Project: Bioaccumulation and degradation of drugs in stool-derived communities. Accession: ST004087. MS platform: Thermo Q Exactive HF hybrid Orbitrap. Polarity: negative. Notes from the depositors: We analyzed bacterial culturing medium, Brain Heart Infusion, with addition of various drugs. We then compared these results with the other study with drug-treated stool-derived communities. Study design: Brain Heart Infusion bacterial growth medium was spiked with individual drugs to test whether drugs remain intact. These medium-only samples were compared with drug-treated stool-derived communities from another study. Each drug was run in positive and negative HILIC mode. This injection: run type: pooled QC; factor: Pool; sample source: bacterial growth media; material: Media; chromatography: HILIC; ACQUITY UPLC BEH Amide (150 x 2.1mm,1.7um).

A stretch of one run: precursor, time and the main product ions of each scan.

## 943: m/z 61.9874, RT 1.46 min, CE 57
61.9874:100

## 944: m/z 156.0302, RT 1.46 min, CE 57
96.0081:100

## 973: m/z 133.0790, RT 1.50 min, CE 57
71.0129:100 | 87.0079:50 | 89.0235:22 | 87.0443:11

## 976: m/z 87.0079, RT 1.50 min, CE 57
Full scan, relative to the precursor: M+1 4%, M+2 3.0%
87.0078:100 | 51.7161:13 | 51.0072:12

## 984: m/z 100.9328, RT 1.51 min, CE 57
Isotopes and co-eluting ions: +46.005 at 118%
81.9045:100 | 100.9315:97 | 55.0712:95

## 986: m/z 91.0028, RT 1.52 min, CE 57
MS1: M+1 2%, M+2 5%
66.5376:100 | 69.7334:84

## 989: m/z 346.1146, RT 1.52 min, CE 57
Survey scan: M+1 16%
133.0504:100 | 336.5686:51 | 103.7589:45 | 157.7061:44 | 195.2771:40 | 239.9260:40 | 61.6724:39 | 139.8629:38

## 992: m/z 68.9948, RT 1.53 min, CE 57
68.9948:100

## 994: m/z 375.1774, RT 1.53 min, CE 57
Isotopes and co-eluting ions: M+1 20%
241.1189:100 | 158.8021:49 | 366.1793:47 | 355.9990:44 | 87.0042:43

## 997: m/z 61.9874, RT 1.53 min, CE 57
61.9874:100 | 56.7482:2 | 57.5159:2 | 52.0132:2

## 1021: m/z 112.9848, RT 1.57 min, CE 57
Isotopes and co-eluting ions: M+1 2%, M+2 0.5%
68.9948:100 | 112.9846:4

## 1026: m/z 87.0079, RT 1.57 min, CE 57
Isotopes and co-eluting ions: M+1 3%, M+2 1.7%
87.0079:100 | 51.8377:10

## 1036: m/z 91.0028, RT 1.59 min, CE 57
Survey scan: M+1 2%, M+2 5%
65.9621:100 | 75.0813:94 | 78.0074:86 | 59.0484:81 | 50.0112:76 | 69.0888:76 | 64.0835:72 | 58.0137:70

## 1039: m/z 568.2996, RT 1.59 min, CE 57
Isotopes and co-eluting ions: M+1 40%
83.0025:100 | 389.0791:100 | 294.9572:99 | 214.7959:98 | 322.2047:94 | 224.9005:94 | 63.9856:92 | 60.9591:89

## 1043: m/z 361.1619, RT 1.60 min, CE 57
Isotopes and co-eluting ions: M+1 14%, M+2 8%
241.1186:100 | 133.5462:70 | 113.0190:66 | 154.7430:64 | 87.3688:64 | 70.3547:63 | 223.7539:62

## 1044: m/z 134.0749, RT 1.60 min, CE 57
107.0355:100 | 92.0245:31 | 65.0136:9 | 134.0753:7 | 68.0243:2 | 107.0568:2

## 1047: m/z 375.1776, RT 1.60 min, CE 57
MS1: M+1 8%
241.1196:100 | 133.0500:76 | 197.1281:40 | 216.9042:33 | 254.8098:33

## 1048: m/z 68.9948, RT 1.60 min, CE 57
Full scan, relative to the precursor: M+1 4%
68.9949:100 | 58.9722:3 | 63.6457:3 | 52.6621:3 | 61.3149:3

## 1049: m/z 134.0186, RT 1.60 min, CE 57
107.0355:100 | 92.0245:28 | 65.0136:9 | 68.0243:2 | 107.0556:2

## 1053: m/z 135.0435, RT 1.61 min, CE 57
108.0388:100 | 93.0279:29 | 107.0358:27 | 108.0321:18 | 92.0246:13 | 93.0215:9 | 66.0168:8 | 65.0134:5 | 108.9921:5 | 92.0832:4

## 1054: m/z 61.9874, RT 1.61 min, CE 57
61.9874:100

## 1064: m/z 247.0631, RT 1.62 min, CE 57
247.0630:100 | 83.0129:87 | 145.0307:12 | 66.0091:8

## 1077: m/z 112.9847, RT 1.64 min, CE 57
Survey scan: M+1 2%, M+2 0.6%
68.9948:100 | 112.9847:4

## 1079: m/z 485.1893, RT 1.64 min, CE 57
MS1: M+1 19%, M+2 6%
241.1185:100 | 197.1290:34 | 348.9836:17 | 126.1453:14 | 137.0360:14 | 218.9404:12 | 91.0234:12 | 53.9878:10

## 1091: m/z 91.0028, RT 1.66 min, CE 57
54.9913:100 | 84.7139:98

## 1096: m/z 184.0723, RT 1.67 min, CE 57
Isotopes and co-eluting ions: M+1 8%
184.0733:100 | 125.0352:60 | 166.0616:46 | 98.0238:36 | 123.0556:34 | 87.0555:30 | 141.0664:28 | 85.0397:20 | 111.0190:20 | 97.0396:14 | 96.0086:13 | 140.0716:12 | 125.0437:11

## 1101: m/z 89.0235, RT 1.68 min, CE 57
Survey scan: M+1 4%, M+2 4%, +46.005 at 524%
89.0236:100 | 50.6405:7

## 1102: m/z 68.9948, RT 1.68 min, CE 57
68.9948:100 | 56.3544:3 | 55.5438:3 | 53.6800:3

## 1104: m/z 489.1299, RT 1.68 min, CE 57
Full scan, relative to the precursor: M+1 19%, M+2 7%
245.0598:100 | 385.0506:33 | 99.0546:28 | 106.0237:28 | 254.2972:27 | 115.0116:27 | 398.8515:27 | 121.8716:26

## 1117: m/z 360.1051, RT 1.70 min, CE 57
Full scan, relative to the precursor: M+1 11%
116.0346:100 | 68.9944:6 | 97.0851:5 | 64.9333:5 | 65.9905:5
